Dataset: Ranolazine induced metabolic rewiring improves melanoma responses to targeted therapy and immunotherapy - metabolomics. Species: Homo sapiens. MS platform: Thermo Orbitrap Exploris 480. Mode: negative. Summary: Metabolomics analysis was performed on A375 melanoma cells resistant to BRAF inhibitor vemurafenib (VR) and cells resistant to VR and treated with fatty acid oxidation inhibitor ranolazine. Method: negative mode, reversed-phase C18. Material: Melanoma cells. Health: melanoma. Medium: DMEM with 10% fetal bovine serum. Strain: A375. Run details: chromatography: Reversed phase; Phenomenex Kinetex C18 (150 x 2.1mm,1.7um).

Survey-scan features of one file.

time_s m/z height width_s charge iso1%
153 746.513 8.0e5 4 - -
154 213.186 1.2e6 2 1 13
154 116.929 2.9e7 2 - -
155 117.929 3.4e6 2 - -
155 83.025 1.5e6 7 - -
155 141.017 1.5e6 5 - -
155 909.550 3.4e6 3 1 54
155 116.929 2.5e7 1 - -
155 848.538 7.9e5 7 - -
156 116.929 3.1e7 1 - -
157 327.233 2.8e6 2 1 26
157 847.534 1.5e6 7 - -
157 116.929 3.1e7 4 - -
157 134.895 1.8e6 8 - -
157 112.986 7.6e5 5 - -
158 114.934 1.6e6 2 - -
158 141.017 1.5e6 5 - -
160 117.929 4.0e6 6 - -
160 98.395 1.9e6 1 - -
160 158.939 1.7e6 9 - -
160 112.986 7.1e5 5 - -
161 118.927 1.2e6 7 - -
161 116.929 3.7e7 5 - -
161 114.934 1.9e6 1 - -
161 769.502 9.1e5 3 1 50
162 98.395 6.5e6 1 - -
162 98.506 3.5e6 2 - -
162 118.927 1.0e6 4 - -
162 885.549 1.6e8 4 1 53
162 227.202 6.9e6 2 1 12
162 114.934 1.8e6 4 - -
162 98.618 1.2e6 3 - -
162 889.562 1.0e6 4 - -
163 303.233 5.2e6 2 1 22
163 365.265 5.3e6 31 - -
163 888.559 5.2e6 4 - -
163 311.169 2.4e6 10 1 21
163 325.184 2.2e6 11 1 19
163 367.262 2.0e6 29 1 23
163 158.939 2.0e6 2 - -
163 339.200 1.3e6 12 - -
163 536.381 1.3e6 34 1 33
163 297.153 9.3e5 9 - -
164 341.270 1.2e6 2 1 21
164 83.025 4.0e6 1 1 3
164 65.015 1.4e6 1 - -
164 131.036 1.2e6 1 - -
164 329.249 2.3e6 2 1 20
165 911.566 7.8e6 4 1 51
165 253.217 2.0e6 3 - -
165 117.929 3.5e6 2 - -
165 83.025 1.6e6 7 - -
165 719.487 7.5e6 5 1 42
165 693.471 2.3e6 5 1 39
165 366.269 1.1e6 31 - -
167 112.986 8.2e5 5 - -
168 158.939 2.0e6 5 1 3
168 116.929 3.1e7 2 - -
168 861.550 1.4e7 3 1 49
168 835.534 1.3e7 2 1 49
168 745.503 7.0e6 5 - -
168 509.362 3.8e6 9 1 28
168 417.322 3.2e6 8 1 21
168 279.233 2.8e6 2 1 19
168 114.934 1.7e6 5 - -
168 393.278 1.6e6 10 1 23
168 429.213 1.2e6 1 1 22
168 136.892 7.8e5 6 - -
169 141.017 1.2e6 6 - -
170 116.929 2.8e7 3 - -
171 771.518 2.4e6 4 - -
171 299.259 9.2e5 1 1 17
171 389.291 2.2e8 4 1 24
171 375.275 5.7e7 3 1 22
171 128.010 1.1e6 2 - -
171 533.352 9.0e5 3 1 27
171 97.323 7.3e5 3 - -
171 659.547 1.3e7 1 1 37
171 255.233 4.1e6 2 1 17
171 202.079 2.2e6 6 - -
171 473.385 7.8e5 3 1 25
171 701.521 7.4e5 2 1 60
172 128.010 1.1e6 1 - -
172 227.401 9.2e5 3 - -
172 571.494 9.9e6 1 1 36
172 585.510 7.6e5 4 1 49
172 613.541 7.3e5 3 - -
173 365.246 9.2e7 4 1 21
173 429.195 1.9e7 1 1 22
173 241.217 8.3e6 1 1 16
173 746.512 6.1e6 4 1 57
173 748.529 4.2e6 3 1 45
173 722.514 2.7e6 3 1 43
173 764.524 2.5e6 3 1 57
173 714.508 1.8e6 3 1 48
173 772.524 1.6e6 4 1 47
173 467.287 1.5e6 13 1 25
173 740.524 1.0e6 3 1 59
173 738.508 9.7e5 3 - -
173 372.276 9.1e5 3 1 27
173 427.200 8.7e5 1 - -
174 83.025 8.6e5 3 - -
174 116.929 1.9e7 2 - -
175 227.399 7.2e5 5 - -
175 117.929 3.1e6 2 1 7
175 158.939 1.9e6 9 - -
175 134.895 1.6e6 2 - -
175 114.934 1.5e6 2 - -
175 116.929 2.7e7 2 - -
175 267.233 9.4e5 2 1 20
176 443.242 1.0e6 7 - -
176 587.339 8.9e5 14 1 37
176 375.293 6.0e6 12 1 20
177 134.895 3.4e6 2 - -
177 117.929 3.2e6 2 - -
177 415.307 2.2e6 4 - -
177 391.262 1.6e6 4 1 24
177 429.213 8.3e5 2 - -
179 83.025 2.3e6 1 1 3
179 331.264 2.0e6 2 1 20
179 145.052 1.2e6 2 - -
180 116.929 2.3e7 3 1 0
180 117.929 2.8e6 11 - -
180 429.195 5.7e6 2 1 22
180 887.566 3.3e6 4 1 45
180 733.503 2.3e6 3 1 37
182 141.017 1.4e6 8 - -
183 112.986 7.8e5 2 - -
183 389.309 2.7e7 21 1 23
183 683.417 1.2e6 2 1 38
183 849.550 8.1e5 5 1 53
183 534.409 8.1e5 21 - -
184 403.306 4.9e6 2 1 23
184 379.262 2.3e6 2 1 21
184 112.986 7.5e5 5 - -
185 585.511 2.0e6 2 1 37
185 337.236 8.5e5 3 1 20
185 255.233 6.3e7 2 1 16
185 116.929 2.4e7 2 - -
185 585.528 7.8e6 2 1 34
185 365.265 5.8e6 12 1 19
185 509.362 5.3e6 23 1 30
185 913.581 2.0e6 4 1 50
185 613.541 1.8e6 3 1 37
185 351.221 1.7e6 2 1 13
185 536.381 1.7e6 16 1 28
185 136.892 1.3e6 9 - -
185 114.934 1.2e6 3 - -
185 511.473 1.1e6 1 1 35
185 729.626 9.2e5 2 1 46
185 429.213 7.4e5 1 1 27
186 134.895 4.5e6 15 - -
186 83.025 9.7e5 4 - -
187 116.929 1.8e7 2 - -
188 281.249 8.1e6 2 1 20
188 83.025 1.6e6 2 - -
188 611.544 1.1e6 2 1 36
188 114.934 1.0e6 3 - -
191 117.929 2.3e6 3 - -
191 106.041 1.3e6 2 - -
191 114.934 9.4e5 3 - -
191 112.986 7.6e5 1 - -
193 116.929 2.0e7 4 - -
193 136.892 1.3e6 2 - -
193 117.929 2.4e6 3 - -
193 158.939 1.8e6 11 - -
193 114.934 1.1e6 2 - -
194 141.017 1.2e6 1 - -
194 141.017 9.9e5 3 - -
196 116.929 1.9e7 6 - -
196 117.929 2.2e6 2 - -
196 114.934 8.6e5 4 - -
197 83.025 7.5e5 2 - -
197 128.010 1.0e6 5 - -
198 715.609 3.7e6 2 1 45
198 417.322 1.2e8 5 1 26
198 403.306 3.1e7 4 1 25
198 283.264 1.6e6 2 1 16
198 722.513 1.5e6 6 1 50
198 613.541 9.2e5 4 - -
198 400.307 8.7e5 5 - -
198 393.278 1.0e8 5 1 23
198 457.226 1.3e7 1 1 26
198 83.058 1.3e6 1 - -
198 746.513 7.7e5 5 - -
199 202.079 1.9e6 6 1 17
200 158.939 1.7e6 2 - -
200 269.249 9.2e5 2 1 20
200 627.557 8.7e5 2 1 32
202 117.929 2.4e6 5 - -
202 134.895 2.1e6 2 - -
202 112.986 7.7e5 12 - -
202 116.929 2.1e7 3 - -
203 747.518 2.9e7 8 1 46
203 773.534 4.6e6 8 1 45
203 158.939 2.1e6 7 - -
203 83.058 1.5e6 5 - -
203 721.503 1.3e6 6 - -
203 485.273 1.0e6 2 1 30
204 114.934 1.0e6 7 - -
